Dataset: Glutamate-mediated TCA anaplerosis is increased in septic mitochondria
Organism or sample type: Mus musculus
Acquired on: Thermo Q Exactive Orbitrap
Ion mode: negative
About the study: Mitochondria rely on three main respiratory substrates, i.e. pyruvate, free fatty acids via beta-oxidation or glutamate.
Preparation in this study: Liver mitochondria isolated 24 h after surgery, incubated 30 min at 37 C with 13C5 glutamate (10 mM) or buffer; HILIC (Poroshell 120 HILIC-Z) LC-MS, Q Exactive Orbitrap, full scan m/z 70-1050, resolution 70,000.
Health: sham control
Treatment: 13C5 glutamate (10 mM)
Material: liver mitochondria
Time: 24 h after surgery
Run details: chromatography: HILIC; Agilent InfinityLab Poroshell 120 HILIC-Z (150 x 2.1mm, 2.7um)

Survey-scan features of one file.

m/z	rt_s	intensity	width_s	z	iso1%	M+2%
208.052	235	5.9e5	9	-	-	-
208.055	235	5.4e5	4	-	-	-
208.020	235	1.9e5	6	-	-	-
159.103	236	6.7e5	15	-	-	-
208.029	236	2.2e5	13	-	-	-
156.103	238	9.8e5	22	-	-	-
121.030	238	6.2e5	21	-	-	-
127.015	238	5.9e5	17	-	-	-
93.972	238	5.0e5	6	-	-	-
417.126	238	3.6e5	5	-	-	-
208.474	238	2.4e5	11	-	-	-
212.065	238	2.8e5	25	-	-	-
419.134	239	3.6e6	29	-	-	-
440.124	239	7.0e5	36	-	-	-
114.056	239	6.3e5	17	-	-	-
122.025	239	5.0e5	11	1	10	-
441.116	239	4.0e5	37	-	-	-
208.072	239	3.5e6	9	1	20	3
546.290	239	2.3e6	30	1	29	11
222.045	239	5.6e5	25	-	-	-
208.942	239	5.2e5	3	-	-	-
209.066	240	2.9e6	13	-	-	-
93.972	240	5.4e5	3	-	-	-
211.072	240	4.7e5	11	-	-	-
211.064	241	2.5e6	21	-	-	-
208.073	241	2.5e6	10	-	-	-
238.040	241	2.0e5	21	-	-	-
209.072	242	8.3e5	8	-	-	-
208.076	242	8.5e5	11	-	-	-
208.078	242	8.4e5	10	1	9	-
208.079	242	6.8e5	5	1	12	-
207.986	242	4.6e5	10	-	-	-
81.953	242	4.0e5	10	-	-	-
210.065	243	6.3e5	2	-	-	-
207.194	243	5.6e5	6	-	-	-
208.082	243	4.3e5	10	1	18	-
208.025	243	1.9e5	17	-	-	-
206.050	243	6.2e5	5	-	-	-
209.074	243	5.9e5	13	-	-	-
420.137	243	5.5e5	27	-	-	-
93.972	243	5.1e5	3	-	-	-
208.035	243	3.0e5	15	-	-	-
209.076	243	2.4e5	15	-	-	-
148.041	244	1.0e6	17	-	-	-
140.108	244	6.8e5	17	-	-	-
419.143	244	6.4e5	29	-	-	-
208.145	244	4.8e5	13	-	-	-
208.944	244	4.5e5	5	-	-	-
208.042	244	2.8e5	10	-	-	-
208.092	244	2.8e5	9	-	-	-
208.038	244	2.8e5	7	-	-	-
159.103	245	4.7e5	3	-	-	-
208.096	245	2.8e5	10	-	-	-
208.146	246	3.4e5	9	-	-	-
208.085	246	3.4e5	6	-	-	-
208.040	246	3.1e5	11	-	-	-
208.089	246	2.0e5	6	-	-	-
93.973	246	4.3e5	5	-	-	-
417.128	246	4.1e5	6	-	-	-
89.025	247	4.9e5	22	-	-	-
208.087	247	3.0e5	11	-	-	-
151.063	247	2.7e5	2	-	-	-
102.976	248	1.5e6	7	-	-	-
208.056	248	7.7e5	3	-	-	-
94.030	248	6.2e5	29	-	-	-
208.053	248	4.5e5	8	-	-	-
210.072	248	9.8e5	6	-	-	-
208.148	248	2.2e5	7	-	-	-
151.063	251	8.1e5	3	-	-	-
670.173	251	3.4e5	14	-	-	-
290.069	251	2.8e6	2	-	-	-
114.056	251	5.9e5	4	-	-	-
101.024	251	5.5e5	20	-	-	-
93.973	251	2.3e5	4	-	-	-
208.061	252	4.1e6	6	-	-	-
156.013	252	8.3e5	10	1	7	-
156.103	253	1.0e6	2	-	-	-
618.347	253	3.4e5	36	-	-	-
267.074	253	2.7e5	10	-	-	-
426.193	253	4.6e5	9	-	-	-
291.072	253	3.2e5	18	-	-	-
101.025	254	5.8e5	3	-	-	-
290.069	255	3.1e6	6	-	-	-
151.063	255	4.0e6	4	-	-	-
467.220	255	3.2e5	8	-	-	-
372.072	255	3.1e5	9	-	-	-
141.017	256	4.1e6	7	-	-	-
217.004	257	9.7e5	41	-	-	-
134.047	257	7.7e5	123	-	-	-
276.053	257	6.9e5	11	1	9	5
360.136	257	4.7e5	15	-	-	-
201.026	257	3.5e5	50	-	-	-
301.131	257	2.0e5	9	1	19	-
266.024	257	2.0e5	7	-	-	-
217.120	257	1.8e6	11	1	11	-
141.017	258	4.4e6	5	-	-	-
187.109	258	4.6e5	20	-	-	-
404.100	260	2.2e5	17	-	-	-
401.131	260	2.1e5	31	1	18	-
133.052	260	2.0e6	5	-	-	-
341.110	260	3.8e5	32	-	-	-
148.041	261	1.2e6	71	1	8	-
127.015	261	9.8e5	76	-	-	-
127.002	261	7.6e5	27	-	-	-
201.125	261	3.4e5	29	-	-	-
223.021	261	2.6e5	20	-	-	-
99.009	261	2.0e5	5	-	-	-
141.017	261	4.3e6	13	-	-	-
122.025	261	8.2e5	76	-	-	-
382.118	261	7.8e5	21	-	-	-
267.099	263	4.7e5	15	-	-	-
99.009	263	2.4e5	2	-	-	-
133.052	264	2.9e6	4	-	-	-
103.040	267	7.6e5	84	-	-	-
115.040	267	3.9e5	97	-	-	-
99.009	267	2.5e5	4	-	-	-
255.048	267	4.6e5	35	-	-	-
249.031	272	2.1e5	98	-	-	-
151.060	272	2.4e5	8	-	-	-
99.009	273	2.5e5	7	-	-	-
258.147	276	1.4e6	28	1	11	-
94.030	276	8.0e5	106	-	-	-
106.070	278	3.2e6	17	-	-	-
521.150	279	3.1e5	55	-	-	-
151.060	284	3.8e5	14	-	-	-
106.070	285	3.5e6	7	-	-	-
369.079	285	4.8e5	90	-	-	-
156.013	289	9.3e5	114	1	6	-
218.140	289	2.7e5	107	-	-	-
106.070	290	4.0e6	6	-	-	-
159.103	290	1.1e6	77	-	-	-
164.072	290	1.1e6	46	-	-	-
121.030	290	9.4e5	88	-	-	-
161.046	290	3.4e5	122	1	9	-
117.020	290	2.3e5	112	-	-	-
119.035	290	2.0e5	32	-	-	-
151.066	294	3.6e5	7	-	-	-
106.070	299	4.8e6	2	-	-	-
141.017	299	2.9e6	12	-	-	-
87.045	299	1.1e6	90	-	-	-
249.092	299	9.7e5	12	1	8	5
101.025	299	7.0e5	81	1	5	-
308.126	299	3.8e5	9	1	13	-
119.035	299	1.9e5	8	-	-	-
219.081	302	4.9e5	29	-	-	-
267.099	302	3.0e5	17	-	-	-
262.087	303	2.1e5	20	-	-	-
141.017	307	2.3e6	12	-	-	-
237.089	307	2.6e5	16	1	14	-
281.115	310	7.7e5	16	1	14	-
405.188	310	2.3e5	16	1	16	-
251.104	310	5.1e5	16	1	16	-
187.109	313	3.4e6	16	1	8	-
143.119	313	2.4e5	16	-	-	-
493.180	316	3.1e5	81	-	-	-
157.135	319	2.1e5	14	-	-	-
258.147	320	1.2e6	9	-	-	-
102.976	320	5.1e5	21	-	-	-
202.128	321	7.5e5	16	1	4	-
89.025	322	6.5e5	79	-	-	-
217.120	323	2.0e6	12	1	10	-
258.147	323	1.3e6	5	1	12	-
301.131	323	2.0e5	18	-	-	-
181.010	325	3.2e5	47	-	-	-
75.009	326	9.3e5	81	-	-	-
127.015	326	8.4e5	6	-	-	-
122.025	326	6.5e5	5	-	-	-
159.103	327	9.3e5	5	-	-	-
148.041	328	7.9e5	6	-	-	-
208.065	331	1.5e6	2	-	-	-
122.025	331	6.9e5	8	-	-	-
159.103	332	9.6e5	9	-	-	-
127.015	332	8.7e5	3	-	-	-
208.065	334	1.4e6	4	-	-	-
153.067	334	9.5e5	36	-	-	-
75.009	334	8.3e5	5	-	-	-
89.025	334	6.5e5	5	-	-	-
119.035	334	2.0e5	7	-	-	-
165.075	335	4.3e5	3	-	-	-
208.085	337	1.7e6	9	-	-	-
147.046	337	2.9e5	4	1	10	11
203.068	338	1.4e6	9	1	7	-
208.065	340	1.4e6	10	-	-	-
140.108	340	1.3e6	90	-	-	-
75.009	340	8.3e5	19	-	-	-
121.030	340	7.9e5	12	-	-	-
221.025	340	2.4e5	42	-	-	-
159.103	340	9.2e5	6	-	-	-
499.168	342	3.0e5	86	-	-	-
244.131	343	1.6e6	13	1	10	2
89.025	343	6.2e5	23	-	-	-
101.025	343	5.9e5	8	-	-	-
189.052	343	4.5e5	6	1	8	-
103.040	344	7.6e5	20	-	-	-
116.929	344	2.7e5	103	-	-	-
132.030	344	2.5e5	38	-	-	-
101.025	347	5.7e5	5	-	-	-
173.045	348	3.0e6	99	-	-	-
231.136	348	2.0e6	9	1	10	-
347.097	348	1.8e6	91	-	-	-
